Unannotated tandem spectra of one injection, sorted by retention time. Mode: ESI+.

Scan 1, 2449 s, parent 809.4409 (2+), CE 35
Product m/z	Rel. Int.
378.269	35
465.297	14
660.470	17
680.432	13
701.116	16
705.362	13
710.282	49
719.162	48
738.368	34
880.544	69
881.607	32
995.585	38
996.566	18
1153.729	31
1154.711	18
1240.721	100
1241.687	60
1242.766	12

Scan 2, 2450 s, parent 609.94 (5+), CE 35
Product m/z	Rel. Int.
475.797	11
488.018	13
492.711	17
496.359	8
650.259	29
650.919	10
656.560	100
693.169	19
694.023	7
699.366	9
736.887	12
837.426	19
838.570	10
1901.724	28
1918.462	12
1959.999	83
1986.000	12
1995.300	6

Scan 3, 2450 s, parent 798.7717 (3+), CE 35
Product m/z	Rel. Int.
575.372	8
673.470	11
720.238	10
728.095	54
728.696	100
732.139	20
744.012	55
744.661	19
910.783	34
911.624	10
993.872	19
994.875	9
1015.842	20
1016.727	11
1080.025	36
1091.954	56
1092.779	26
1115.644	8

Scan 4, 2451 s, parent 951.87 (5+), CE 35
Product m/z	Rel. Int.
744.635	8
786.287	23
910.066	21
916.907	8
935.631	100
988.751	72
1006.403	43
1016.268	10
1031.803	27
1056.877	33
1932.862	64
1947.512	9
1953.735	24
1963.536	45
1981.812	14
1983.626	48
1986.693	19
1996.855	86

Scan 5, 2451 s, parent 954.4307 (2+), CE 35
Product m/z	Rel. Int.
715.263	13
786.215	59
789.470	18
804.091	25
892.562	78
893.737	18
917.224	93
936.622	46
974.570	16
991.635	41
1016.296	100
1017.346	15
1104.563	36
1105.739	13
1119.335	14
1662.418	35
1761.467	38
1762.443	11

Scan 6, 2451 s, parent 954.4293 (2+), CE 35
Product m/z	Rel. Int.
786.184	56
789.476	16
804.160	28
892.461	100
893.977	64
917.035	30
917.652	43
936.474	30
991.506	42
1016.306	96
1054.313	16
1104.656	35
1117.302	35
1118.229	27
1754.836	15
1761.442	64
1863.425	23
1898.399	22

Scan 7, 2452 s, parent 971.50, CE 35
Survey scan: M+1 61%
Product m/z	Rel. Int.
397.202	3
510.266	4
528.155	2
567.259	6
569.390	3
581.232	9
585.283	5
599.400	6
652.423	2
653.287	3
670.432	7
680.455	22
698.391	100
894.854	2
896.282	2
933.096	2
938.122	2
953.428	2

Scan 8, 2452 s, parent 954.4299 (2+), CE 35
Product m/z	Rel. Int.
786.146	39
804.134	21
875.586	11
892.517	77
893.556	16
917.204	53
936.791	31
991.547	33
992.715	11
1016.238	100
1017.424	13
1104.565	32
1119.317	11
1662.417	26
1761.491	30
1762.598	14
1857.053	24
1895.909	12

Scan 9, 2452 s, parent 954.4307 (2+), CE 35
Product m/z	Rel. Int.
786.357	49
789.533	18
890.343	11
892.522	78
893.965	25
894.743	11
917.388	65
930.932	12
936.316	16
936.993	21
991.614	39
1016.254	100
1104.550	29
1117.236	51
1119.401	11
1662.504	20
1761.443	43
1875.517	26

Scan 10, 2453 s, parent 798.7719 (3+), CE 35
Product m/z	Rel. Int.
575.376	5
673.304	5
720.274	5
728.510	100
732.117	13
744.005	28
744.621	18
910.478	8
911.180	13
993.667	5
994.453	7
1015.942	12
1079.885	15
1080.742	7
1091.928	35
1092.854	18
1961.049	21
1998.085	5

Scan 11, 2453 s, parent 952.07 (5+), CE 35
Product m/z	Rel. Int.
786.206	20
910.111	14
913.484	8
917.281	11
918.307	6
935.678	100
988.765	77
1006.596	31
1031.734	26
1057.018	23
1926.603	20
1938.565	17
1953.771	17
1957.357	28
1960.688	11
1969.838	13
1970.456	6
1996.892	7

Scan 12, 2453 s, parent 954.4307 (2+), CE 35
Product m/z	Rel. Int.
786.198	58
789.541	15
804.223	27
892.472	78
893.490	39
917.198	71
918.255	29
936.826	42
991.492	40
992.586	23
1016.317	100
1017.333	41
1104.609	27
1105.602	24
1119.246	15
1663.549	17
1761.498	32
1762.528	32

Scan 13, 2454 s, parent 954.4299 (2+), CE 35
Product m/z	Rel. Int.
786.274	33
789.408	14
891.882	17
892.627	59
893.960	54
917.163	48
936.496	33
938.305	21
991.447	45
1016.324	77
1022.043	14
1104.689	43
1116.896	16
1117.674	28
1119.204	25
1761.522	20
1827.092	100
1902.020	14

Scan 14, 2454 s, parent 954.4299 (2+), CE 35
Product m/z	Rel. Int.
715.258	14
786.221	42
789.458	14
804.085	21
875.437	12
892.411	72
893.420	14
917.157	67
936.623	39
991.542	46
1016.298	100
1017.314	15
1104.572	24
1119.333	13
1175.621	11
1662.491	20
1761.425	35
1762.405	10

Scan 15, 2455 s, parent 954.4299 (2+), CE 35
Product m/z	Rel. Int.
786.194	46
789.504	13
804.225	25
892.513	75
893.575	29
917.288	70
918.336	14
936.860	45
991.626	34
992.613	16
1016.263	100
1017.344	32
1104.576	29
1105.717	15
1119.290	13
1662.418	15
1761.621	23
1762.536	23

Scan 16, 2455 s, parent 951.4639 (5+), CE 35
Product m/z	Rel. Int.
744.711	7
786.294	13
804.182	7
863.927	6
880.957	7
909.941	19
917.160	13
920.632	6
930.926	5
932.079	12
935.737	100
988.720	81
1006.536	37
1016.250	11
1031.843	24
1056.999	25
1926.955	6
1973.770	5

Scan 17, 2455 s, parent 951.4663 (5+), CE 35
Product m/z	Rel. Int.
744.583	8
786.193	13
881.207	10
909.884	17
917.180	19
931.143	7
932.222	6
935.566	100
988.673	70
1006.458	37
1016.282	9
1031.679	26
1056.934	25
1955.197	9
1974.501	20
1978.250	24
1989.037	12
1999.562	10

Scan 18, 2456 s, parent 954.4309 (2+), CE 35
Product m/z	Rel. Int.
715.256	13
786.196	49
787.191	15
789.459	15
804.221	18
892.472	72
893.465	41
917.188	70
918.250	30
936.689	30
991.552	30
992.621	17
1016.242	100
1017.293	33
1104.651	35
1119.179	13
1761.397	29
1762.542	28

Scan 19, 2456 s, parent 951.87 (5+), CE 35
Product m/z	Rel. Int.
749.369	7
786.189	15
881.162	8
909.755	17
917.137	13
918.095	6
932.229	8
935.645	100
988.655	96
1006.443	30
1016.238	14
1031.660	25
1056.828	12
1117.996	12
1883.280	8
1932.235	6
1989.513	12
1999.270	33

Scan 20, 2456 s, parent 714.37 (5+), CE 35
Product m/z	Rel. Int.
571.747	18
574.901	44
580.909	25
610.393	54
664.755	16
688.775	45
731.686	11
809.740	14
870.772	77
871.705	13
913.699	14
914.804	100
915.680	19
961.042	11
985.060	16
1972.739	20
1974.186	13
1984.121	10

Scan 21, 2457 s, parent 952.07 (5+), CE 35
Product m/z	Rel. Int.
715.225	7
786.161	17
840.408	7
909.947	16
917.219	19
932.181	10
935.705	100
936.930	6
988.717	100
1006.537	39
1016.302	12
1031.743	25
1057.097	22
1887.938	11
1952.012	8
1957.585	28
1976.529	9
1995.385	8

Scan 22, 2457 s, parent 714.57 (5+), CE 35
Product m/z	Rel. Int.
560.313	23
571.713	21
574.982	58
580.862	36
610.311	62
610.982	14
664.513	37
688.656	60
870.811	100
871.663	29
913.521	19
914.650	85
915.294	77
961.319	32
985.014	29
1970.018	31
1978.650	50
1982.426	51

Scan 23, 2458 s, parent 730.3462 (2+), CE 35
Product m/z	Rel. Int.
456.285	24
510.346	30
527.125	26
617.324	51
637.284	24
638.392	37
655.433	62
659.330	55
692.793	75
712.423	38
719.047	20
801.350	100
843.481	23
858.362	41
986.292	85
1057.489	25
1185.526	50
1256.483	30

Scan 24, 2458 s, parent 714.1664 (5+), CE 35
Product m/z	Rel. Int.
571.598	12
574.983	46
580.799	20
610.312	50
664.926	14
688.679	47
861.824	18
870.726	92
871.656	18
913.542	19
914.839	100
915.828	27
961.024	11
961.943	13
984.857	22
1985.648	24
1988.073	51
1997.703	17

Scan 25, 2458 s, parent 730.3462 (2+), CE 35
Product m/z	Rel. Int.
474.363	29
527.368	20
599.234	23
617.242	48
638.398	28
655.291	58
659.305	58
692.989	78
702.331	18
712.292	29
713.357	27
801.344	100
843.512	23
858.367	20
986.332	81
1057.440	30
1185.389	45
1256.523	30

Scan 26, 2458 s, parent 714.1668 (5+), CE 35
Product m/z	Rel. Int.
565.750	11
571.626	9
574.865	35
580.978	26
610.396	50
688.626	38
809.648	10
870.512	29
871.251	47
913.532	12
914.826	100
915.688	19
961.268	27
1899.335	11
1944.529	25
1962.432	10
1972.452	71
1995.408	20

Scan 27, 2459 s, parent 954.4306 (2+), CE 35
Product m/z	Rel. Int.
786.226	67
787.161	35
804.111	28
892.595	72
893.479	67
894.608	45
917.167	55
918.219	45
937.194	51
992.594	42
1016.275	84
1017.256	100
1018.360	49
1104.568	28
1105.596	41
1106.578	43
1762.275	45
1763.499	62

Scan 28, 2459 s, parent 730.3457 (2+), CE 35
Product m/z	Rel. Int.
474.328	36
510.393	28
527.307	45
617.271	52
637.371	26
638.435	35
655.411	80
659.366	55
692.811	100
702.173	34
712.354	43
801.438	100
843.448	24
858.464	24
986.455	86
1057.436	29
1185.490	63
1256.645	33

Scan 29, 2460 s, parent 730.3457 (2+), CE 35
Product m/z	Rel. Int.
474.315	27
527.405	15
584.395	15
617.262	39
638.254	27
655.327	48
659.364	53
693.064	100
712.458	16
713.407	16
801.335	82
843.497	16
986.342	54
1057.435	29
1160.516	16
1185.500	35
1186.464	15
1256.603	20

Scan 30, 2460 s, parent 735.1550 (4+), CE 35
Product m/z	Rel. Int.
665.784	22
702.414	30
863.596	13
887.321	31
1836.135	18
1906.150	11
1942.545	39
1943.982	47
1961.539	10
1964.832	13
1966.187	15
1972.575	13
1977.623	50
1985.791	14
1987.777	54
1991.705	42
1995.125	36
1996.036	100

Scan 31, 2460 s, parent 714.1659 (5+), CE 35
Product m/z	Rel. Int.
571.549	17
574.826	65
575.578	21
580.674	18
581.294	26
610.242	54
688.659	52
870.726	99
871.538	28
913.556	23
914.547	73
915.307	100
916.380	18
961.261	19
984.898	26
1937.487	37
1962.370	28
1998.888	32

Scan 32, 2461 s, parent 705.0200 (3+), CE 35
Product m/z	Rel. Int.
587.106	17
639.086	21
643.497	16
645.133	27
693.457	28
815.016	19
828.375	14
923.336	89
924.210	14
957.885	17
966.833	51
967.687	15
1961.082	11
1979.727	23
1981.681	31
1984.601	11
1999.186	55
1999.803	100

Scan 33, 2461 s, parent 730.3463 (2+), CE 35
Product m/z	Rel. Int.
456.394	16
474.226	27
484.138	17
527.220	19
599.254	27
615.380	17
617.290	37
638.240	18
655.339	64
659.365	74
692.839	100
712.378	26
713.460	20
801.396	85
986.407	65
1160.474	17
1185.367	33
1256.447	36

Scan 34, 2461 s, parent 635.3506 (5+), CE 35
Product m/z	Rel. Int.
508.265	19
586.015	13
589.635	83
607.296	35
624.816	17
658.668	17
662.987	100
687.568	13
736.776	47
818.200	22
850.465	21
1850.033	12
1906.247	11
1951.041	14
1955.938	26
1970.298	13
1987.094	12
1993.217	29

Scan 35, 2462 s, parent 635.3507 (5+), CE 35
Product m/z	Rel. Int.
508.171	21
586.038	26
589.530	88
607.308	38
624.864	15
625.613	12
656.348	24
662.882	100
687.589	24
736.621	54
746.755	11
818.035	32
850.435	36
1937.700	19
1960.808	13
1985.599	10
1993.302	14
1998.128	11

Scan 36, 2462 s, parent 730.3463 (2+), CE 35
Product m/z	Rel. Int.
474.203	33
617.314	40
628.750	20
638.431	19
655.394	44
659.303	80
692.935	99
712.384	28
713.459	23
801.241	100
802.363	24
843.387	18
858.384	18
986.330	74
1029.455	19
1057.445	31
1185.449	38
1256.609	21

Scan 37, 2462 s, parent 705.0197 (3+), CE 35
Product m/z	Rel. Int.
586.910	28
635.272	33
639.008	32
643.527	42
644.871	41
693.450	36
753.432	31
815.236	39
828.614	29
923.131	100
923.777	90
957.853	30
966.551	80
967.172	88
1960.251	33
1966.222	38
1970.259	28
1973.579	36

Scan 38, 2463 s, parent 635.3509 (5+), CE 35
Product m/z	Rel. Int.
508.258	18
589.606	79
607.316	27
624.841	14
625.453	11
656.225	18
658.335	12
662.921	100
687.380	12
736.700	52
746.624	10
795.776	16
818.152	35
850.478	31
1857.813	42
1936.091	12
1953.399	24
1959.969	16

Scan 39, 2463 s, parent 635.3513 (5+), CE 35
Product m/z	Rel. Int.
508.241	23
585.982	22
589.585	72
607.267	40
624.981	30
625.732	12
656.272	17
658.259	18
662.936	100
687.605	21
736.755	55
746.781	13
755.768	13
795.574	12
818.161	33
850.572	42
1981.632	15
1991.597	42

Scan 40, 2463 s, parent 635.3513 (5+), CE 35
Product m/z	Rel. Int.
508.224	18
589.663	81
607.271	35
625.419	15
656.529	20
658.520	16
663.001	100
687.752	13
736.950	57
795.801	12
812.256	12
818.247	23
850.476	19
851.104	12
1878.096	14
1900.080	27
1980.580	15
1998.911	15

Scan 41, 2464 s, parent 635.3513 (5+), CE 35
Product m/z	Rel. Int.
508.119	34
586.167	27
589.476	90
607.272	44
624.987	30
656.266	22
658.276	29
662.813	100
736.615	83
817.967	48
850.401	49
1875.764	21
1900.634	34
1964.588	42
1987.044	23
1989.063	43
1992.594	67
1997.101	19

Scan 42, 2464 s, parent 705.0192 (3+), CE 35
Product m/z	Rel. Int.
578.351	11
587.063	21
638.960	18
643.638	14
644.977	24
693.228	23
753.160	13
815.311	29
828.427	16
858.577	11
914.257	15
923.322	100
935.278	13
941.522	16
957.824	20
966.569	46
967.289	52
1936.560	16

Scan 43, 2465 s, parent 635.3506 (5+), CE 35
Product m/z	Rel. Int.
508.238	20
586.039	23
589.614	99
607.294	39
608.458	10
624.850	25
625.537	11
656.407	21
658.435	18
662.962	100
687.628	21
736.761	67
746.689	12
818.239	34
850.416	22
1921.627	18
1976.249	24
1986.718	9

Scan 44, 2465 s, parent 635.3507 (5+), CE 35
Product m/z	Rel. Int.
508.198	18
585.963	17
589.537	79
607.376	34
624.905	15
656.381	22
658.466	16
662.912	100
736.640	64
755.755	17
795.751	11
818.163	23
850.549	35
1858.520	14
1937.584	17
1968.986	13
1983.589	49
1988.101	29

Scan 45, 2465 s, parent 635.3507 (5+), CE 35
Product m/z	Rel. Int.
508.340	17
589.673	100
607.278	27
608.400	12
624.811	11
625.516	16
656.302	14
658.526	17
663.051	92
687.688	19
736.946	70
756.009	14
795.840	13
818.329	18
850.704	32
1936.400	12
1990.717	12
1997.081	13

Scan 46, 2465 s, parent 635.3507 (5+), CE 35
Product m/z	Rel. Int.
508.197	22
585.881	17
589.440	74
607.328	27
624.724	11
625.344	11
656.451	13
658.374	16
662.843	100
687.629	13
736.636	44
795.531	13
818.057	21
850.189	20
850.794	15
1890.332	12
1966.230	29
1971.599	24

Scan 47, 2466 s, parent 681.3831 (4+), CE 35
Product m/z	Rel. Int.
594.280	11
611.988	48
641.752	4
648.729	80
649.604	7
706.545	3
749.360	11
791.975	26
815.684	100
816.427	3
864.691	33
1963.108	3
1973.703	4
1980.187	8
1982.147	3
1992.303	24
1995.157	3
1999.754	4

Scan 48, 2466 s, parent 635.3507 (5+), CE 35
Product m/z	Rel. Int.
508.130	16
585.936	11
589.698	94
607.242	36
608.318	9
625.102	28
656.262	10
658.376	18
663.007	100
687.589	11
736.787	56
746.776	8
755.869	12
795.746	9
818.277	34
850.784	25
908.585	9
1984.123	17

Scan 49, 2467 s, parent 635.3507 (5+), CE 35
Product m/z	Rel. Int.
508.253	17
585.947	18
589.468	63
607.308	36
625.497	13
656.325	16
658.416	13
662.826	100
736.624	50
755.882	12
795.665	13
817.983	22
850.503	22
1965.313	25
1970.682	18
1982.348	56
1989.882	18
1996.112	16

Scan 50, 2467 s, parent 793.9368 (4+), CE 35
Product m/z	Rel. Int.
409.251	3
470.314	3
508.214	6
607.309	12
736.726	63
780.688	3
850.505	100
883.484	34
884.308	4
916.465	14
955.770	10
956.860	4
981.866	5
1934.952	3
1970.602	3
1976.166	5
1984.042	3
1986.827	7

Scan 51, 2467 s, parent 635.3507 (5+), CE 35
Product m/z	Rel. Int.
508.230	21
586.282	19
589.725	93
607.326	41
608.327	17
625.228	24
656.256	14
658.547	24
662.993	100
663.638	22
687.519	26
736.924	62
795.963	12
818.260	28
850.645	28
1934.413	16
1969.129	11
1982.194	12

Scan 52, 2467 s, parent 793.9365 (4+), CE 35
Product m/z	Rel. Int.
470.360	5
508.280	6
607.281	9
736.647	48
738.878	4
780.547	5
844.484	4
850.434	100
883.455	38
916.438	16
955.817	18
1940.670	7
1963.380	5
1978.449	20
1990.100	4
1993.321	14
1995.364	4
1997.282	4

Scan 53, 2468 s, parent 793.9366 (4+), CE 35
Product m/z	Rel. Int.
508.305	7
607.361	9
731.994	4
736.637	61
737.431	4
844.477	7
850.391	100
883.401	47
916.233	13
955.862	17
981.795	6
1865.697	6
1945.581	5
1969.492	6
1973.666	6
1976.455	5
1984.366	18
1999.797	7

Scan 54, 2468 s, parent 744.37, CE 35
Product m/z	Rel. Int.
380.192	2
585.354	1
611.926	2
617.928	1
629.132	1
657.566	2
666.813	18
667.750	1
690.454	4
692.939	5
693.808	6
699.840	100
701.082	2
702.030	3
704.070	1

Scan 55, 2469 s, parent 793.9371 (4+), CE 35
Product m/z	Rel. Int.
508.345	8
607.260	11
608.432	3
732.262	4
736.833	67
850.540	100
883.532	47
916.550	16
955.818	13
956.915	3
981.776	3
1226.705	3
1895.612	8
1962.194	4
1962.892	3
1976.279	3
1978.034	7
1997.399	8

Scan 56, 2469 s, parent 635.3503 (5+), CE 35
Product m/z	Rel. Int.
508.227	18
586.159	19
589.762	85
607.255	32
608.280	14
625.245	23
656.461	21
658.417	20
663.107	100
687.711	18
736.713	46
737.454	18
795.783	14
818.245	31
850.607	24
1938.930	20
1948.643	43
1974.729	21

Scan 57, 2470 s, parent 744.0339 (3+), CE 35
Product m/z	Rel. Int.
666.834	27
690.366	4
693.394	5
699.884	100
700.637	5
801.065	8
926.216	29
985.338	4
999.772	62
1041.525	6
1049.164	4
1061.436	4
1913.780	6
1952.079	4
1954.995	5
1971.297	3
1977.059	8
1979.654	4

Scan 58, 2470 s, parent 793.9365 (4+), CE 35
Product m/z	Rel. Int.
508.166	6
607.247	11
625.478	3
732.239	4
736.687	67
737.551	6
780.787	3
844.533	4
850.489	100
883.483	48
916.533	14
955.797	6
956.861	3
982.117	5
1915.693	3
1953.745	4
1962.942	7
1971.249	9

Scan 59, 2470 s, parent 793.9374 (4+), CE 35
Product m/z	Rel. Int.
470.309	3
508.246	7
607.355	11
732.192	4
736.631	66
737.754	3
844.369	6
850.336	100
883.418	35
916.273	9
949.404	4
955.817	12
956.773	3
981.787	7
1795.543	3
1888.757	3
1937.679	3
1986.097	2

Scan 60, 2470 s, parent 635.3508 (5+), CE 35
Product m/z	Rel. Int.
508.266	22
586.166	20
589.786	95
607.348	34
608.375	12
625.132	29
656.518	22
658.443	17
663.095	100
687.717	20
736.916	79
796.044	19
818.347	27
850.353	13
851.016	23
1921.095	10
1988.474	10
1997.473	24

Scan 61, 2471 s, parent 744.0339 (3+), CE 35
Product m/z	Rel. Int.
666.746	19
693.083	7
693.904	13
699.715	100
700.491	5
800.985	12
844.519	6
926.012	34
999.558	67
1041.560	8
1049.062	6
1061.278	7
1713.171	5
1910.174	6
1915.488	4
1972.215	9
1974.958	8
1985.573	25

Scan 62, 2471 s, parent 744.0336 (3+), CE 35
Product m/z	Rel. Int.
666.802	21
690.325	4
693.121	6
694.006	7
699.095	3
699.876	100
801.212	6
844.729	7
846.237	3
926.202	31
999.742	73
1041.717	6
1049.165	5
1061.405	6
1978.045	5
1980.414	7
1986.913	22
1992.145	4

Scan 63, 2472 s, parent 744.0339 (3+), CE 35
Product m/z	Rel. Int.
666.687	26
690.556	9
693.910	14
699.730	100
700.544	6
800.967	15
844.655	7
926.021	42
999.621	64
1041.613	7
1048.918	7
1912.114	20
1919.892	11
1922.154	9
1970.674	6
1979.743	41
1987.925	52
1996.789	8

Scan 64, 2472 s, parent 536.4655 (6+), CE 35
Product m/z	Rel. Int.
465.206	11
528.024	9
587.296	8
600.889	8
656.968	11
657.876	11
706.902	8
1815.786	7
1879.349	13
1880.692	8
1884.058	22
1912.010	17
1964.209	100
1970.396	65
1983.125	22
1985.393	14
1988.584	7
1995.506	8

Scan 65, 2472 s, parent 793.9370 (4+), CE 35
Product m/z	Rel. Int.
409.155	3
508.345	5
607.317	9
608.368	3
625.453	3
732.381	7
736.838	63
738.411	2
780.704	2
845.204	2
850.568	100
883.597	41
916.304	12
916.953	6
981.917	7
1946.528	2
1989.370	5
1993.193	2

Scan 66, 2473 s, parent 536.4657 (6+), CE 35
Product m/z	Rel. Int.
497.833	5
500.579	7
615.876	5
638.951	7
639.581	8
657.277	30
665.472	5
786.433	5
1880.477	6
1918.421	57
1941.019	22
1947.164	5
1967.669	7
1974.809	53
1981.355	100
1987.654	17
1992.436	10
1994.033	7

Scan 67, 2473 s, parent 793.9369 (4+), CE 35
Product m/z	Rel. Int.
409.317	3
508.234	8
607.269	10
608.427	4
736.826	73
844.600	4
850.607	100
883.634	58
916.491	16
981.852	6
1912.228	4
1937.503	5
1948.017	21
1965.786	5
1975.797	3
1980.996	8
1988.096	4
1991.627	3

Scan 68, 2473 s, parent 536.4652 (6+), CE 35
Product m/z	Rel. Int.
498.057	14
528.348	12
657.097	67
695.451	13
1798.990	50
1863.892	23
1911.429	72
1918.703	18
1944.905	14
1950.578	100
1951.190	59
1970.586	18
1976.671	17
1978.378	20
1979.726	12
1981.743	14
1983.012	16
1997.859	69

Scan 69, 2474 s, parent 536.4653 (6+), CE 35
Product m/z	Rel. Int.
421.452	4
615.792	5
653.343	8
656.945	7
657.613	5
1757.953	17
1879.280	100
1929.802	4
1965.922	17
1969.675	10
1979.907	6
1983.217	14
1987.680	6
1988.907	64
1990.307	9
1994.921	22
1997.003	6
1997.711	17

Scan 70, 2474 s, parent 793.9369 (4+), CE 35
Product m/z	Rel. Int.
782.762	8
850.255	33
955.830	33
1004.473	8
1797.890	10
1844.434	12
1913.608	18
1920.580	10
1938.362	46
1959.646	12
1963.723	11
1966.401	19
1970.264	100
1978.304	9
1979.823	13
1984.684	16
1985.327	19
1999.141	9

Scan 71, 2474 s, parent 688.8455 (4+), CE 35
Product m/z	Rel. Int.
626.378	6
653.869	8
655.687	4
675.375	7
722.632	18
723.233	4
766.313	35
767.070	6
794.165	3
809.464	34
819.471	17
833.148	14
865.417	5
871.522	100
872.572	8
938.616	3
1965.567	4
1977.564	5

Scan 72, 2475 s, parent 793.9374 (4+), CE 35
Product m/z	Rel. Int.
508.232	7
509.295	3
607.296	10
608.374	3
625.375	3
732.348	5
736.848	67
780.647	4
844.435	4
850.038	8
850.683	100
883.622	45
916.525	16
955.888	3
981.997	4
1875.933	3
1966.026	4
1997.782	3

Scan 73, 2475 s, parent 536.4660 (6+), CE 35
Product m/z	Rel. Int.
421.316	27
514.728	19
521.084	25
527.593	22
615.488	23
653.386	29
657.241	96
668.561	25
695.488	27
1891.903	76
1910.526	21
1932.669	16
1945.327	54
1946.813	18
1975.830	44
1977.373	32
1979.043	38
1997.611	100

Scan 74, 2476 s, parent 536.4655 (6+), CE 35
Product m/z	Rel. Int.
421.377	10
438.605	6
498.354	9
514.722	8
527.398	8
528.264	7
583.577	8
653.390	12
657.190	25
1913.747	24
1941.576	42
1957.064	10
1958.581	10
1975.793	50
1982.024	26
1991.432	100
1993.678	45
1997.974	8

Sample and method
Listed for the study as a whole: food metagenome, blank sample
Instrument: LTQ-FT (Thermo Fisher Scientific)
Sample: organism: food metagenome; food: Pork hum
Dataset: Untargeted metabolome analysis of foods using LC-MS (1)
